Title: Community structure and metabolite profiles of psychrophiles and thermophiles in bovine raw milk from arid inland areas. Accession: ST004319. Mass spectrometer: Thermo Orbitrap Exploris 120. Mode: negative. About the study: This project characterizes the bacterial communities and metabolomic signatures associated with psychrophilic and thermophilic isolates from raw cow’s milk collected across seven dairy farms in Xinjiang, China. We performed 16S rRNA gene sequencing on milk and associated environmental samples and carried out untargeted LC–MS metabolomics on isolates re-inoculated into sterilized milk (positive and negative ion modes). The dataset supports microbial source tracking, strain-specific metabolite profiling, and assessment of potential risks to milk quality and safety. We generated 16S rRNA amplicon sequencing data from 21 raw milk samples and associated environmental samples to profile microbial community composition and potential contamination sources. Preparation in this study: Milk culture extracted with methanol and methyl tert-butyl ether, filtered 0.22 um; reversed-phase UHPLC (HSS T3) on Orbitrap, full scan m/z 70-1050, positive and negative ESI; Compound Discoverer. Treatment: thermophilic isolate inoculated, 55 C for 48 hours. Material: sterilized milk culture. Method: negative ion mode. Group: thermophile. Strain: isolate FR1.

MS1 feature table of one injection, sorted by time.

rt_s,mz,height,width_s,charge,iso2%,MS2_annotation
2,117.9291,3.4e5,2,-,-,
5,117.9291,3.7e5,3,-,-,
6,116.9290,3.1e6,3,-,-,
7,117.9291,3.6e5,2,-,-,
8,116.9289,3.0e6,2,1,-,
10,116.9289,3.2e6,4,-,-,
13,117.9291,3.9e5,6,-,-,
16,117.9291,3.4e5,2,-,-,
16,116.9290,3.1e6,2,-,-,
18,117.9290,3.7e5,2,-,-,
19,117.9291,3.5e5,4,-,-,
24,117.9291,3.3e5,3,-,-,
31,117.9291,3.0e5,1,-,-,
32,116.9289,2.5e6,1,-,-,
32,117.9291,3.0e5,5,-,-,
36,326.0197,7.8e5,2,1,5,
36,216.8543,3.8e5,4,-,-,
36,294.8320,3.8e5,4,1,10,
37,253.9983,1.4e6,3,1,4,C6H8NO8S-
37,268.0140,1.4e6,3,1,4,C7H10NO8S-
37,284.0090,1.4e6,3,1,4,C7H10NO9S-
37,298.0246,4.9e5,3,1,4,
37,244.9768,3.8e5,3,1,-,C8H5O7S-
37,318.9855,7.2e5,3,2,-,
37,268.9980,3.4e5,3,1,6,
37,294.0297,4.0e5,3,1,5,
38,195.9678,3.7e6,3,2,-,
38,196.9766,3.3e7,3,1,5,
38,296.0454,7.2e5,3,1,6,C9H14NO8S-
38,392.9423,5.7e5,3,1,12,
38,155.9891,3.1e5,3,-,-,
38,238.9873,7.0e5,3,1,5,C6H7O8S-
38,310.0611,5.3e5,2,1,-,
39,210.9923,8.3e5,5,-,-,C5H7O7S-
39,191.0203,6.0e5,3,1,-,C6H7O7-
39,226.9873,5.9e5,3,1,7,C5H7O8S-
39,117.0196,3.0e5,1,-,-,
39,138.9711,9.8e5,1,-,-,
40,259.8401,1.0e6,3,-,-,
40,194.9281,4.6e6,3,-,-,
